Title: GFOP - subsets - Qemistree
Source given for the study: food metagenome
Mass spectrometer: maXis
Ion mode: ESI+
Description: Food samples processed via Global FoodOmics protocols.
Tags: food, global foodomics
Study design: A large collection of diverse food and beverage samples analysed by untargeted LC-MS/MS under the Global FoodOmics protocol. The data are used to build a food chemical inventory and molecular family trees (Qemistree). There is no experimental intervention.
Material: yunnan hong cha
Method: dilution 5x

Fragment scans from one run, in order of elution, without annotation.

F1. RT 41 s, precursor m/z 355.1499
  163.0384(100.0)
  158.0804(61.8)
  175.0360(19.4)
  181.0701(14.8)
  129.1035(12.1)
  139.0389(11.8)
  164.0414(11.0)
  175.1086(10.9)
  273.0534(9.9)
  138.0679(5.0)
  237.0280(4.6)
  130.0505(4.5)

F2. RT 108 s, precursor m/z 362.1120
  131.0490(100.0)
  103.0539(15.8)
  163.0737(11.9)
  237.0260(11.8)
  219.0197(6.2)
  132.0501(5.9)
  202.0605(4.8)
  255.0395(4.3)
  116.9854(3.6)
  201.0084(3.6)
  165.0530(3.5)
  133.0573(3.2)

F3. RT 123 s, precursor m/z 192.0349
  138.0660(100.0)
  110.0725(18.5)
  123.0431(9.2)
  83.0623(6.8)
  109.0406(4.1)
  135.0446(3.6)

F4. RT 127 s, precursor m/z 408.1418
  241.0768(100.0)
  232.0721(93.9)
  217.0699(68.5)
  320.1064(34.4)
  204.0618(17.2)
  235.0810(17.0)
  175.0502(14.5)
  287.0663(13.9)
  166.0466(12.9)
  195.0881(12.9)
  194.0810(11.1)
  144.0373(11.0)
  153.0412(10.2)
  210.0762(9.8)

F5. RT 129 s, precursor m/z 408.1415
  241.0765(100.0)
  232.0718(79.3)
  217.0694(60.9)
  320.1065(28.9)
  235.0802(19.8)
  204.0623(18.4)
  166.0451(14.1)
  175.0505(11.6)
  287.0676(9.8)
  194.0801(9.5)
  195.0865(8.8)
  223.0665(8.0)
  210.0770(7.7)
  153.0407(7.5)

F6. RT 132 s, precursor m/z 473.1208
  315.0607(100.0)
  297.0498(63.2)
  84.9605(48.7)
  279.0402(16.8)
  298.0509(15.9)
  102.9708(12.6)
  195.0866(12.3)
  316.0620(11.8)
  283.0613(6.4)
  120.9794(5.3)
  232.0705(4.6)
  301.0591(3.6)
  278.9980(3.4)
  320.1044(3.1)

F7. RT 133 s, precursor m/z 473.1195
  315.0615(100.0)
  297.0510(56.0)
  84.9608(41.1)
  279.0392(19.7)
  195.0873(12.1)
  316.0663(9.4)
  102.9713(7.5)
  287.0660(6.4)
  283.0601(5.2)
  269.0564(3.8)
  232.0680(3.3)
  298.0594(3.2)

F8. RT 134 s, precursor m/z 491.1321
  269.0323(100.0)
  195.0872(59.0)
  313.0204(39.9)
  267.0176(18.7)
  270.0335(14.9)
  315.0618(13.3)
  251.0200(11.5)
  295.0121(8.4)
  353.0761(8.2)
  299.0087(8.0)
  285.0255(8.0)
  297.0564(7.4)
  314.0183(6.8)
  163.0401(6.0)

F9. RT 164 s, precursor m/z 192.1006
  138.0657(100.0)
  110.0724(18.9)
  192.1024(17.0)
  123.0422(16.8)
  150.0905(5.5)
  109.0388(5.2)
  135.0444(4.2)
  83.0611(4.1)
  134.0609(3.5)

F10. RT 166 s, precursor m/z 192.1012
  138.0669(100.0)
  110.0700(20.0)
  123.0453(10.2)
  135.0447(5.8)
  107.0498(4.0)
  83.0613(3.5)
  192.0996(3.4)

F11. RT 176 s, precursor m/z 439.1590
  439.1583(100.0)
  185.0431(11.1)
  202.0602(10.7)
  259.0797(3.8)
  203.0587(2.6)

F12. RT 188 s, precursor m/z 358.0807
  147.0442(100.0)
  119.0496(25.9)
  257.0335(16.9)
  239.0211(8.5)
  148.0484(6.0)
  189.0083(4.8)
  143.0015(4.6)
  203.0043(4.4)
  203.0187(4.2)
  231.0200(3.7)
  124.9921(3.6)
  161.0116(3.6)
  91.0544(3.5)
  213.0066(3.4)

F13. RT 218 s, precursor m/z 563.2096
  563.2101(100.0)
  353.1345(20.0)
  203.0549(18.2)
  337.0733(14.3)
  379.0817(13.9)
  139.0384(12.1)
  451.1043(11.0)
  561.1990(10.7)
  204.0755(10.4)
  403.0807(8.8)
  153.0191(8.1)
  493.1148(8.1)
  202.0568(7.6)
  469.1215(7.6)

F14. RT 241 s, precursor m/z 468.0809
  308.0291(100.0)
  309.0365(77.5)
  379.0322(67.0)
  361.0234(66.7)
  287.0553(65.3)
  185.0427(26.8)
  343.0115(24.9)
  362.0276(14.4)
  303.0381(8.1)
  123.0440(8.0)
  380.0408(7.9)
  403.0379(7.3)

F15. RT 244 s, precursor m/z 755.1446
  139.0391(100.0)
  365.0666(49.1)
  153.0182(23.7)
  393.0594(16.4)
  367.0803(13.5)
  435.0921(9.7)
  140.0414(8.9)
  261.0381(8.3)
  411.0717(7.9)
  229.0490(7.9)
  366.0717(7.1)
  394.0606(5.8)
  333.0592(5.3)
  563.0805(4.8)

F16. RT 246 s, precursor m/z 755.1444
  139.0393(100.0)
  365.0658(51.4)
  153.0186(25.1)
  393.0623(24.6)
  333.0593(17.9)
  435.0912(17.5)
  261.0371(11.6)
  366.0667(11.1)
  367.0857(9.9)
  140.0419(8.4)
  563.0825(7.8)
  411.0686(6.9)
  229.0529(6.7)
  753.1527(5.3)

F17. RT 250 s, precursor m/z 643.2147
  165.0555(100.0)
  123.0438(91.9)
  175.1074(80.8)
  317.1025(58.5)
  149.0590(52.1)
  158.0821(38.5)
  177.0544(37.1)
  299.0907(21.5)
  469.1123(20.8)
  318.1039(11.6)
  153.0172(11.1)
  166.0575(9.4)
  129.1016(7.8)
  176.1089(6.2)

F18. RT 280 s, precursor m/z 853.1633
  139.0385(100.0)
  273.0763(38.7)
  123.0439(28.0)
  153.0182(12.3)
  411.0736(9.4)
  274.0792(8.1)
  261.0392(6.4)
  140.0423(6.1)
  333.0596(5.8)
  151.0389(5.7)
  393.0607(4.4)
  563.0869(4.3)
  124.0486(4.2)
  365.0663(4.0)

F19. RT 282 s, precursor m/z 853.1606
  139.0390(100.0)
  273.0735(38.4)
  123.0453(32.3)
  153.0188(7.9)
  563.0883(7.6)
  140.0423(7.6)
  411.0686(6.5)
  261.0381(5.5)
  333.0566(5.2)
  365.0646(4.8)
  151.0382(4.0)
  274.0797(3.9)
  163.0403(3.8)
  393.0632(3.2)

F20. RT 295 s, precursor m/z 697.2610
  219.1018(100.0)
  175.1085(23.2)
  220.1035(14.3)
  151.0387(14.0)
  123.0441(12.9)
  139.0404(7.7)
  158.0795(4.7)
  231.1031(4.6)
  163.0384(4.2)
  153.0166(3.7)
  353.1391(3.3)
  221.1105(3.1)

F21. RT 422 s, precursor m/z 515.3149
  459.2481(100.0)
  313.2729(26.5)
  146.9821(21.8)
  104.1064(18.8)
  460.2512(14.2)
  515.3142(6.9)
  478.3275(4.7)
  86.0999(4.0)
  513.3140(4.0)

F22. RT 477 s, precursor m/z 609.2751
  609.2709(100.0)
  591.2531(10.6)
  549.2498(6.7)
  519.2378(4.4)
  592.2684(3.2)
  520.2470(3.0)
  550.2562(1.9)
  521.2228(1.7)

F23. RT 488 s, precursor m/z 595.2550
  595.2545(100.0)
  535.2374(18.4)
  536.2308(6.5)
  567.2557(5.1)
  462.1939(2.1)
  507.2432(2.1)
  479.1938(2.0)

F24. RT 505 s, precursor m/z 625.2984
  622.0291(100.0)
  623.0319(26.3)
  540.0059(10.1)
  477.9904(4.6)
  558.0164(3.9)

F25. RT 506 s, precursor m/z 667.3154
  667.3148(100.0)
  622.0291(30.3)
  607.2883(14.3)
  623.0334(8.1)
  608.3030(3.9)
  593.2745(3.4)

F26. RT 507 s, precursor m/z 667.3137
  667.3133(100.0)
  622.0262(11.9)
  607.2896(11.9)
  608.2900(8.2)
  609.3019(2.4)
  623.0357(1.9)
  593.2844(1.3)
  635.2953(1.2)
  631.2436(1.1)
  621.9611(1.1)
  487.2529(1.0)
  337.0998(0.9)
  515.2512(0.9)

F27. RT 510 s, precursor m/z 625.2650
  622.0287(100.0)
  623.0320(24.6)
  540.0046(11.6)
  625.2661(9.2)
  477.9896(5.6)
  558.0158(4.7)
  538.2574(4.6)
  565.2437(3.3)
  393.9713(3.3)
  475.9948(3.2)

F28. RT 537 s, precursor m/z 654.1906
  594.1685(100.0)
  596.1682(50.0)
  595.1719(39.1)
  539.2427(20.9)
  597.1713(12.5)
  494.1537(11.2)
  540.2441(7.5)
  654.1907(4.9)
  496.1515(4.3)
  615.2589(3.5)
  522.1426(3.4)
  495.1565(3.3)
  523.1443(3.2)
  521.1378(3.1)

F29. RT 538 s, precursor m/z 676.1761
  600.1547(100.0)
  602.1550(48.9)
  561.2242(37.9)
  601.1570(35.3)
  676.1708(19.3)
  603.1589(17.8)
  637.2370(17.7)
  562.2254(14.1)
  638.2407(11.7)
  563.2331(7.5)
  644.1527(6.5)
  646.1523(6.3)
  645.1394(5.5)
  639.2570(5.4)

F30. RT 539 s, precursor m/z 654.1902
  594.1686(100.0)
  596.1658(46.1)
  595.1714(31.7)
  597.1696(12.6)
  494.1546(11.7)
  539.2387(6.3)
  495.1524(5.3)
  522.1395(5.1)
  540.2515(4.6)
  494.1088(3.5)
  496.1616(3.1)
